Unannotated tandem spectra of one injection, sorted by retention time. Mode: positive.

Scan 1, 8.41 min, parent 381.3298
111.039, 83; 127.033, 57; 129.049, 378; 130.049, 50; 131.028, 46; 145.043, 174; 347.283, 50; 363.322, 172; 365.297, 49; 381.330, 999

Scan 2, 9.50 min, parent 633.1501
158.967, 77; 633.148, 999

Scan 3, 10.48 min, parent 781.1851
226.955, 39; 777.579, 39; 781.187, 999

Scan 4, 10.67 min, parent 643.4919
158.967, 32; 195.972, 53; 200.950, 41; 216.923, 46; 283.261, 34; 640.427, 30; 641.334, 38; 641.489, 34; 643.492, 999

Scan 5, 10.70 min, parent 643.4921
184.892, 23; 195.972, 29; 200.954, 34; 216.922, 39; 283.264, 54; 284.270, 28; 311.289, 21; 368.955, 21; 640.607, 33; 641.337, 20; 641.503, 27; 643.491, 999

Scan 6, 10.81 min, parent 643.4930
87.979, 11; 200.949, 9; 216.921, 19; 283.267, 29; 284.267, 15; 312.299, 14; 640.570, 15; 641.492, 12; 643.493, 999

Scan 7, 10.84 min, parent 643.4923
226.959, 8; 263.959, 11; 283.263, 19; 284.270, 7; 640.593, 9; 640.950, 8; 641.333, 9; 643.492, 999

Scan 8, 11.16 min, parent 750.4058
216.925, 84; 226.953, 83; 436.938, 44; 709.382, 999; 710.384, 678; 711.379, 469; 712.383, 96

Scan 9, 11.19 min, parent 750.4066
216.923, 123; 709.378, 999; 710.383, 587; 711.380, 552; 712.380, 209; 713.388, 42

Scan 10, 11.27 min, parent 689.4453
195.965, 41; 216.922, 75; 226.952, 90; 317.879, 69; 686.441, 91; 687.443, 44; 689.447, 999

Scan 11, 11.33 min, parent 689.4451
158.964, 33; 216.926, 62; 226.953, 69; 295.895, 32; 317.876, 34; 368.949, 46; 686.441, 115; 687.448, 37; 689.447, 999

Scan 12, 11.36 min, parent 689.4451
226.949, 86; 295.894, 62; 686.442, 83; 687.445, 42; 689.446, 999

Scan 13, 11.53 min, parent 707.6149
200.949, 88; 216.922, 55; 226.951, 89; 317.878, 71; 705.512, 65; 705.602, 79; 707.615, 999

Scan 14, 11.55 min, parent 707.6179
158.965, 59; 200.949, 53; 220.951, 47; 317.878, 74; 705.498, 60; 707.616, 999

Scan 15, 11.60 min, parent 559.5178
90.976, 52; 158.964, 141; 195.968, 52; 216.924, 104; 226.951, 162; 295.898, 42; 311.886, 43; 321.918, 46; 557.504, 524; 559.516, 999

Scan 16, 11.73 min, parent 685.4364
317.876, 5; 685.436, 999

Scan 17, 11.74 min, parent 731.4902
69.046, 61; 216.921, 55; 226.954, 59; 607.386, 51; 686.438, 234; 687.441, 999; 688.450, 196; 729.630, 40

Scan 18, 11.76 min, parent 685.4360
685.436, 999

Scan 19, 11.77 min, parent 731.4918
69.049, 100; 216.922, 43; 226.954, 73; 551.343, 53; 607.395, 55; 663.452, 54; 686.438, 301; 687.446, 999; 688.451, 186

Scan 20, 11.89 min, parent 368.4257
195.974, 81; 368.426, 999

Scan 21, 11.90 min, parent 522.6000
80.950, 93; 90.979, 54; 158.966, 69; 184.986, 59; 195.971, 58; 519.350, 83; 520.345, 76; 522.600, 999

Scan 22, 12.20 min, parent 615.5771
216.921, 45; 226.950, 131; 311.297, 47; 615.581, 999

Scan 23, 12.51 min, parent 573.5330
152.963, 52; 195.974, 62; 213.983, 53; 263.959, 58; 321.916, 57; 571.363, 50; 571.436, 60; 573.533, 999

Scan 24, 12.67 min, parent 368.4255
152.960, 55; 195.972, 124; 368.426, 999

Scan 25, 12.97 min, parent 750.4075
709.381, 999; 710.384, 473; 711.379, 441; 712.385, 168

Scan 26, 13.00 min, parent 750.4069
709.381, 999; 710.384, 462; 711.380, 496; 712.382, 179

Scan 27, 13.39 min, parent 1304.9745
701.960, 999; 702.967, 171; 703.957, 385; 704.957, 50; 711.966, 69; 1304.985, 114

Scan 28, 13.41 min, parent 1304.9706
701.961, 999; 702.963, 136; 703.959, 395; 704.950, 51; 711.955, 89; 1304.977, 97

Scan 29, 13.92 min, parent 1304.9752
701.962, 999; 702.969, 169; 703.959, 422; 704.963, 77; 711.948, 98; 1304.969, 187

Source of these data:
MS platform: maXis
Method: C18 reverse phase, positive ESI, maXis Impact
Run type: blank
Study: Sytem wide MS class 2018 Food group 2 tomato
